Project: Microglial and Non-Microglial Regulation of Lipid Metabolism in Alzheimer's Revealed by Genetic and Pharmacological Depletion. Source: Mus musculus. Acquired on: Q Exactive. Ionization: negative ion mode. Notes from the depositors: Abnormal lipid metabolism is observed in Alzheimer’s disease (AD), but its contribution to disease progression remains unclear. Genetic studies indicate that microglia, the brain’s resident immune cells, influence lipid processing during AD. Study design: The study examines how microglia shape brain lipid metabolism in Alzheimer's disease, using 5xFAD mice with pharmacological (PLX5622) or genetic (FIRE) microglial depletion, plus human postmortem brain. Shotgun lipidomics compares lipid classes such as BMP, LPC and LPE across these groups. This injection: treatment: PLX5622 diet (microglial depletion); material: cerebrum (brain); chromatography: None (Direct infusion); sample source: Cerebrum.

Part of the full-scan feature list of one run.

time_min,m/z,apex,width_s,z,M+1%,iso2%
1.93,875.927,9.6e4,4,2,57,-
1.93,878.601,9.6e4,5,-,-,-
1.93,825.930,9.6e4,4,-,-,-
1.93,892.927,9.4e4,4,-,-,-
1.93,808.512,9.4e4,4,-,-,-
1.93,746.511,9.2e4,4,-,-,-
1.93,842.930,9.2e4,3,2,51,-
1.93,881.516,9.0e4,2,-,-,-
1.93,723.495,9.0e4,4,1,46,91
1.93,756.380,8.9e4,5,1,41,-
1.93,816.574,8.8e4,3,-,-,-
1.93,575.945,8.6e4,3,-,-,-
1.93,573.328,8.6e4,3,-,-,-
1.93,558.954,8.3e4,4,-,-,-
1.93,735.978,8.2e4,5,-,-,-
1.93,736.986,7.8e4,4,2,124,-
1.93,709.942,7.8e4,5,-,-,-
1.93,750.542,7.5e4,2,-,-,-
1.93,814.559,7.5e4,4,-,-,-
1.93,909.547,7.2e4,5,1,76,-
1.93,926.931,7.2e4,3,-,-,-
1.93,975.920,7.1e4,5,-,-,-
1.93,724.986,7.0e4,5,2,117,-
1.93,732.480,6.8e4,5,1,47,-
1.93,747.478,6.8e4,4,-,-,-
1.93,806.545,6.6e4,4,-,-,-
1.93,718.464,6.5e4,5,1,68,-
1.93,758.930,6.5e4,2,-,-,-
1.93,663.422,6.3e4,2,1,46,-
1.93,743.438,6.3e4,2,-,-,-
1.93,938.830,6.2e4,2,-,-,-
1.93,773.491,6.1e4,4,2,103,-
1.93,887.476,5.9e4,11,-,-,-
1.93,942.924,5.8e4,5,-,-,-
1.93,891.922,5.8e4,2,-,-,-
1.93,772.484,5.8e4,7,-,-,-
1.93,658.948,5.6e4,2,-,-,-
1.93,567.434,5.4e4,4,-,-,-
1.93,617.945,5.3e4,2,-,-,-
1.93,751.001,5.3e4,13,-,-,-
1.93,650.402,5.2e4,4,1,45,-
1.93,808.547,5.2e4,2,-,-,-
1.93,773.531,5.1e4,5,-,-,-
1.93,791.937,4.9e4,6,-,-,-
1.93,804.516,4.9e4,5,-,-,-
1.93,673.393,4.9e4,4,-,-,-
1.93,841.926,4.9e4,6,-,-,-
1.93,854.495,4.9e4,5,-,-,-
1.93,769.501,4.8e4,8,-,-,-
1.93,726.438,4.7e4,2,2,80,-
1.93,973.781,4.7e4,4,-,-,-
1.93,567.534,4.7e4,14,-,-,-
1.93,676.945,4.6e4,3,-,-,-
1.93,813.547,4.6e4,6,-,-,-
1.93,699.494,4.5e4,3,1,65,-
1.93,859.931,4.5e4,6,1,74,-
1.93,824.934,4.4e4,6,-,-,-
1.93,886.604,4.4e4,4,1,62,-
1.93,643.446,4.3e4,5,-,-,-
1.93,802.558,4.3e4,5,-,-,-
1.93,590.950,4.1e4,4,-,-,-
1.93,688.390,4.1e4,5,-,-,-
1.93,580.962,4.1e4,3,-,-,-
1.93,690.943,4.1e4,5,-,-,-
1.93,759.978,4.0e4,5,-,-,-
1.93,776.435,4.0e4,9,-,-,-
1.93,713.994,4.0e4,12,-,-,-
1.93,560.453,3.8e4,12,-,-,-
1.93,833.550,3.8e4,2,-,-,-
1.93,771.393,3.8e4,5,-,-,-
1.93,861.547,3.7e4,3,-,-,-
1.93,790.937,3.6e4,4,-,-,-
1.93,632.328,3.6e4,7,-,-,-
1.93,764.522,3.6e4,4,-,-,-
1.93,893.428,3.5e4,4,-,-,-
1.93,585.487,3.4e4,5,-,-,-
1.93,584.950,3.4e4,7,-,-,-
1.93,926.425,3.4e4,5,-,-,-
1.93,611.094,3.4e4,4,-,-,-
1.93,575.955,3.4e4,2,-,-,-
1.93,798.535,3.3e4,14,-,-,-
1.93,968.941,3.3e4,12,-,-,-
1.93,976.421,3.2e4,2,-,-,-
1.93,765.524,3.2e4,2,-,-,-
1.93,924.924,3.2e4,4,-,-,-
1.93,683.499,3.1e4,4,-,-,-
1.93,909.927,3.0e4,6,-,-,-
1.93,557.334,3.0e4,6,-,-,-
1.93,703.403,3.0e4,5,-,-,-
1.93,916.851,3.0e4,7,-,-,-
1.93,700.525,2.9e4,5,-,-,-
1.93,721.335,2.9e4,5,-,-,-
1.93,943.538,2.9e4,5,-,-,-
1.93,734.971,2.8e4,7,-,-,-
1.93,583.471,2.8e4,5,-,-,-
1.93,960.933,2.7e4,14,-,-,-
1.93,722.970,2.7e4,14,-,-,-
1.93,559.472,2.7e4,7,-,-,-
1.93,756.935,2.6e4,4,-,-,-
1.93,717.939,2.6e4,7,-,-,-
